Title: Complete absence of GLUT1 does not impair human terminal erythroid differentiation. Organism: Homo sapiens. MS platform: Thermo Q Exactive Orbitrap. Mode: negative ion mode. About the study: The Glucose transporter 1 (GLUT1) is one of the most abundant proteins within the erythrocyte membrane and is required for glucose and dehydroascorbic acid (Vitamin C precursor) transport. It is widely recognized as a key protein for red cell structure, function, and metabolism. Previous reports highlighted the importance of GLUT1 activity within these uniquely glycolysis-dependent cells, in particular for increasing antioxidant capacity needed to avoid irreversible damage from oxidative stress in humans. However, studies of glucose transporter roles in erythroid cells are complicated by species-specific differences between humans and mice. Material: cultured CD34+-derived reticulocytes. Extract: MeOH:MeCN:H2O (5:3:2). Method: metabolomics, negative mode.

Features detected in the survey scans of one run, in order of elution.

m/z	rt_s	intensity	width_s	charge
430.898	44	3.2e4	6	-
416.883	44	2.8e4	6	-
294.924	44	2.6e4	6	-
514.859	44	1.6e4	6	-
582.847	44	1.6e4	5	-
280.948	44	1.1e4	7	-
364.869	44	1.1e4	6	-
432.856	44	9.6e3	6	-
718.823	44	8.8e3	5	-
520.909	44	7.9e3	5	-
640.805	44	7.8e3	5	-
398.930	44	7.0e3	5	-
416.921	44	6.8e3	7	-
400.945	44	6.8e3	6	-
466.917	44	6.4e3	4	-
662.809	44	5.4e3	5	-
686.851	44	5.3e3	2	-
730.796	44	5.0e3	3	-
482.891	44	5.0e3	5	-
468.932	44	4.7e3	5	-
348.896	44	4.4e4	7	-
484.870	44	3.0e4	6	-
114.988	44	2.6e4	10	-
634.861	44	1.6e4	5	-
500.844	44	1.3e4	6	-
568.831	44	1.0e4	5	-
542.829	44	9.0e3	6	-
486.866	44	7.5e3	6	-
636.820	44	7.1e3	5	-
656.864	44	7.1e3	5	-
756.797	44	6.7e3	4	-
550.878	44	6.5e3	6	-
726.810	44	6.2e3	4	-
598.821	44	5.8e3	3	-
808.813	44	5.4e3	3	-
444.890	44	5.1e3	7	-
578.847	44	4.7e3	4	-
536.862	45	1.5e4	6	-
658.822	45	1.1e4	5	-
672.837	45	9.8e3	6	-
370.956	45	9.5e3	8	-
422.912	45	8.8e3	7	-
446.872	45	8.2e3	6	-
690.770	45	7.7e3	5	-
362.886	45	7.3e3	6	-
740.825	45	7.2e3	5	-
198.944	45	7.0e3	6	-
418.878	45	6.5e3	4	-
114.979	45	6.2e3	8	-
742.784	45	6.0e3	4	-
378.885	45	6.0e3	5	-
734.797	45	4.6e3	4	-
704.786	45	4.5e3	4	-
612.754	45	4.4e3	7	-
528.852	45	4.2e3	7	-
288.953	45	4.6e4	9	-
236.939	45	3.0e4	10	-
318.942	45	1.8e4	10	-
372.914	45	1.8e4	7	-
590.835	45	1.6e4	5	-
538.821	45	1.6e4	7	-
368.940	45	1.5e4	9	-
386.930	45	1.3e4	6	-
356.940	45	1.3e4	7	-
588.876	45	1.1e4	6	-
574.860	45	1.1e4	6	-
334.917	45	1.0e4	12	-
622.781	45	1.0e4	4	-
456.875	45	9.6e3	7	-
648.794	45	9.1e3	4	-
674.796	45	8.8e3	6	-
470.891	45	8.2e3	8	-
226.910	45	8.0e3	9	-
292.940	45	7.8e3	9	-
212.920	45	7.3e3	6	-
350.893	45	6.9e3	5	-
282.906	45	6.6e3	4	-
642.848	45	6.4e3	6	-
688.810	45	6.3e3	7	-
322.913	45	6.2e3	9	-
594.822	45	5.9e3	6	-
122.023	45	5.7e3	47	-
424.928	45	5.4e3	6	-
438.943	45	5.3e3	6	-
608.806	45	5.3e3	7	-
676.793	45	5.0e3	5	-
186.938	45	5.0e3	16	-
246.873	45	4.9e3	2	-
630.828	45	4.9e3	5	-
744.779	45	4.8e3	2	-
636.798	45	4.5e3	6	-
272.877	45	4.4e3	6	-
540.819	45	4.2e3	7	-
224.952	45	3.8e3	8	-
638.762	45	3.8e3	3	-
182.967	45	3.7e3	16	-
131.081	45	3.7e3	10	-
414.902	45	3.1e3	11	-
506.873	46	1.8e4	6	-
606.808	46	1.4e4	5	-
250.955	46	1.4e4	7	-
452.902	46	1.1e4	9	-
520.888	46	1.1e4	7	-
604.850	46	1.1e4	7	-
402.904	46	1.0e4	8	-
512.818	46	8.6e3	9	-
454.917	46	8.5e3	6	-
620.823	46	8.4e3	6	-
660.819	46	7.4e3	3	-
472.849	46	7.0e3	5	-
496.844	46	6.9e3	6	-
664.768	46	6.5e3	5	-
646.801	46	6.0e3	5	-
564.831	46	5.6e3	7	-
610.795	46	4.6e3	4	-
172.022	46	4.1e3	4	-
558.886	46	4.0e3	3	-
304.927	46	3.2e4	7	-
370.898	46	3.0e4	8	-
354.925	46	2.8e4	8	-
522.847	46	2.1e4	7	-
278.924	46	1.7e4	6	-
210.936	46	1.4e4	7	-
388.888	46	1.3e4	8	-
294.898	46	1.2e4	8	-
470.833	46	1.2e4	9	-
360.870	46	1.2e4	8	-
344.895	46	1.0e4	8	-
468.875	46	1.0e4	8	-
552.836	46	9.7e3	6	-
580.806	46	9.2e3	7	-
440.901	46	8.5e3	7	-
528.792	46	7.6e3	6	-
562.840	46	6.8e3	6	-
554.793	46	6.5e3	5	-
490.899	46	6.3e3	7	-
376.843	46	6.3e3	9	-
167.037	46	5.3e3	56	-
430.874	46	4.6e3	6	-
456.856	46	4.3e3	9	-
358.912	46	3.8e3	6	-
650.789	46	3.6e3	4	-
480.871	46	3.4e3	5	-
628.812	46	3.3e3	6	-
454.860	47	2.1e4	8	-
438.886	47	1.9e4	7	-
320.901	47	1.7e4	8	-
300.953	47	1.3e4	13	-
384.915	47	1.2e4	10	-
270.900	47	1.1e4	15	-
252.913	47	9.5e3	10	-
444.831	47	8.1e3	7	-
428.857	47	7.5e3	7	-
338.887	47	7.3e3	6	-
308.856	47	7.2e3	10	-
596.780	47	7.1e3	5	-
578.814	47	6.7e3	6	-
280.920	47	6.3e3	5	-
484.849	47	6.2e3	9	-
310.872	47	6.1e3	8	-
478.878	47	5.8e3	7	-
212.933	47	5.8e3	6	-
576.855	47	5.6e3	3	-
582.803	47	5.6e3	6	-
526.834	47	5.2e3	6	-
514.815	47	4.8e3	6	-
378.859	47	4.6e3	5	-
486.807	47	4.4e3	4	-
614.750	47	4.3e3	4	-
552.811	47	4.2e3	7	-
346.911	47	4.2e3	3	-
530.789	47	3.9e3	6	-
268.895	47	3.5e3	3	-
340.945	47	3.3e3	14	-
152.977	47	3.6e4	13	-
316.927	47	1.3e4	17	-
276.908	47	1.2e4	9	-
494.852	47	6.8e3	9	-
404.862	47	6.6e3	6	-
592.831	47	5.6e3	7	-
362.867	47	5.1e3	8	-
210.917	47	5.1e3	11	-
508.868	47	4.4e3	9	-
346.892	47	4.4e3	7	-
248.054	47	4.0e3	3	-
644.786	47	3.8e3	6	-
446.828	47	3.6e3	7	-
142.948	47	3.5e3	10	-
560.881	47	2.8e3	3	-
286.937	48	3.2e4	12	-
138.055	48	7.4e3	5	-
546.866	48	4.4e3	5	-
378.841	48	3.1e3	7	-
386.873	48	1.6e4	10	-
510.826	48	5.3e3	10	-
394.917	48	4.1e3	7	-
594.788	48	3.4e3	7	-
354.861	48	3.4e3	9	-
390.859	48	2.8e3	8	-
242.884	48	2.7e3	5	-
218.949	49	5.8e4	15	-
234.923	49	4.9e4	18	-
302.911	49	3.5e4	12	-
318.885	49	2.2e4	13	-
292.882	49	1.1e4	8	-
336.875	49	4.7e3	10	-
560.824	49	4.4e3	8	-
524.843	49	4.1e3	9	-
332.875	49	3.9e3	9	-
492.837	49	3.9e3	11	-
374.885	49	3.8e3	9	-
458.847	49	3.7e3	9	-
416.862	49	3.5e3	7	-
348.849	49	3.2e3	8	-
476.863	49	2.7e3	5	-
426.865	49	7.8e3	10	-
264.887	49	5.6e3	16	-
327.061	49	5.0e3	12	-
484.823	49	4.2e3	7	-
198.891	49	4.2e3	8	-
424.907	49	4.1e3	10	-
440.880	49	4.1e3	9	-
306.898	49	3.9e3	8	-
372.894	49	3.9e3	15	-
236.922	49	3.8e3	13	-
416.836	49	3.6e3	8	-
214.866	49	2.9e3	13	-
343.035	49	2.5e3	12	-
402.846	50	6.6e3	10	-
294.879	50	3.8e3	12	-
96.921	50	3.5e3	9	-
330.942	50	3.1e3	12	-
266.872	50	2.9e3	16	-
322.872	50	2.4e3	16	-
208.920	50	1.6e4	13	-
290.890	50	9.9e3	16	-
128.979	50	8.9e3	13	-
410.891	50	7.3e3	9	-
400.888	50	7.0e3	11	-
248.913	50	6.5e3	11	-
226.892	50	5.9e3	9	-
191.019	50	5.3e3	19	-
442.839	50	5.0e3	9	-
80.915	50	4.9e3	9	-
374.851	50	3.9e3	8	-
150.961	50	3.7e3	16	-
440.823	50	3.2e3	11	-
311.024	50	3.1e3	7	-
180.930	50	2.7e3	12	-
392.818	50	2.7e3	7	-
190.954	51	2.6e4	28	-
274.916	51	1.6e4	17	-
258.942	51	1.5e4	16	-
129.974	51	1.4e4	17	-
74.960	51	9.2e3	19	-
144.953	51	8.0e3	15	-
332.901	51	7.5e3	15	-
334.859	51	7.1e3	14	-
154.927	51	4.9e3	17	-
166.974	51	4.2e3	17	-
146.982	51	4.1e3	13	-
380.881	51	3.1e3	10	-
310.854	51	2.9e3	9	-
200.889	51	2.8e3	17	-
172.985	51	2.4e3	17	-
250.897	51	1.8e4	18	-
224.894	51	1.3e4	15	-
340.888	51	8.5e3	13	-
162.959	51	6.2e3	4	-
408.875	51	5.9e3	11	-
424.849	51	5.5e3	11	-
76.957	51	4.1e3	15	-
110.897	51	3.6e3	13	-
252.896	51	3.6e3	14	-
330.859	51	3.6e3	7	-
576.798	51	3.2e3	6	-
448.868	51	2.4e3	6	-
100.963	52	1.7e4	23	-
168.951	52	1.1e4	17	-
342.904	52	9.7e3	11	-
326.930	52	7.7e3	11	-
196.899	52	7.4e3	18	-
356.862	52	6.8e3	16	-
108.900	52	6.2e3	15	-
240.869	52	4.8e3	18	-
316.901	52	4.0e3	7	-
127.050	52	3.8e3	7	-
388.869	52	3.6e3	8	-
212.873	52	3.1e3	15	-
166.050	52	3.0e3	9	-
480.816	52	2.6e3	8	-
398.846	52	2.4e3	4	-
184.985	52	2.2e3	24	-
202.912	52	1.8e3	4	-
358.878	52	8.5e3	12	-
372.836	52	5.2e3	7	-
280.861	52	4.4e3	17	-
508.810	52	4.1e3	9	-
118.950	52	3.9e3	13	-
306.864	52	3.8e3	15	-
127.039	52	2.0e3	4	-
356.919	53	4.1e3	16	-
422.891	53	2.9e3	11	-
438.865	53	2.8e3	12	-
296.919	53	2.6e3	19	-
522.827	53	2.6e3	3	-
284.916	53	2.3e3	17	-
232.965	53	1.2e4	30	-
180.925	53	9.2e3	17	-
275.047	53	4.9e3	14	-
370.878	53	3.3e3	9	-
266.885	53	2.6e3	8	-
506.853	53	2.3e3	4	-
206.928	54	2.3e4	22	-
117.927	54	1.6e4	9	-
222.902	54	9.6e3	25	-
288.874	54	9.6e3	24	-
132.945	54	4.7e3	20	-
346.833	54	3.9e3	9	-
304.848	54	3.5e3	18	-
152.938	54	3.4e3	17	-
396.854	54	3.3e3	14	-
142.995	54	2.8e3	20	-
129.015	54	2.8e3	13	-
314.969	54	1.9e3	17	-
264.913	54	4.5e3	18	-
134.924	54	3.9e3	15	-
182.922	54	3.0e3	12	-
91.020	55	1.0e4	3	-
87.018	55	2.0e3	13	-
272.958	55	5.3e3	18	-
166.935	55	4.5e3	28	-
412.828	55	3.3e3	13	-
288.932	56	5.4e3	26	-
230.947	56	2.7e3	23	-
141.091	56	2.1e3	10	-
290.859	56	2.1e3	9	-
527.970	56	1.9e3	14	-
94.979	57	3.3e4	10	-
115.919	57	2.6e4	10	-
117.927	57	2.0e4	5	-
162.967	57	1.5e4	22	-
91.020	57	1.2e4	4	-
100.984	57	5.9e3	21	-
505.988	57	5.9e3	42	-
123.979	57	4.1e3	3	-
324.914	57	3.2e3	13	-
306.076	57	2.7e3	16	-
204.990	57	2.4e3	5	-
156.027	57	2.1e3	5	-
384.810	57	2.1e3	15	-
241.217	57	2.1e3	3	-
126.904	57	2.0e3	12	-
130.050	57	1.7e3	4	-
82.028	57	1.5e3	5	-
248.939	57	1.2e4	25	-
159.893	57	1.2e4	15	-
156.894	57	1.1e4	47	-
161.893	57	6.4e3	48	-
160.948	57	4.8e3	18	-
222.936	57	3.2e3	14	-
155.070	57	3.0e3	5	-
198.896	57	2.6e3	26	-
219.953	57	2.5e3	4	-
171.026	57	2.4e3	17	-
432.815	57	2.1e3	21	-
208.926	57	2.0e3	10	-
79.956	57	1.6e3	9	-
386.852	57	1.5e3	3	-
154.883	57	1.5e3	4	-
78.917	58	6.3e3	12	-
164.894	58	6.3e3	50	-
222.871	58	4.4e3	15	-
278.846	58	3.6e3	24	-
344.841	58	2.9e3	12	-
158.969	58	2.7e3	16	-
85.028	58	2.5e3	17	-
125.023	58	1.6e3	6	-
189.016	58	8.0e3	9	-
236.861	58	3.2e3	31	-
302.864	58	2.9e3	31	-
350.870	58	2.9e3	13	-
318.838	58	2.7e3	23	-
216.017	58	2.5e3	5	-
272.901	59	1.0e4	27	-
312.893	59	5.4e3	15	-
655.159	59	3.1e3	16	-
155.107	59	2.6e3	16	-
73.028	59	1.8e3	6	-
189.006	59	1.7e3	4	-
141.018	59	1.6e3	4	-
222.885	59	1.5e3	3	-
213.085	59	1.5e3	4	-
158.892	60	6.9e3	46	-
256.926	60	4.6e3	22	-
219.077	60	4.3e3	9	-
304.906	60	4.0e3	17	-
214.948	60	3.2e3	31	-
286.916	60	3.8e3	36	-
253.217	60	2.0e3	6	-
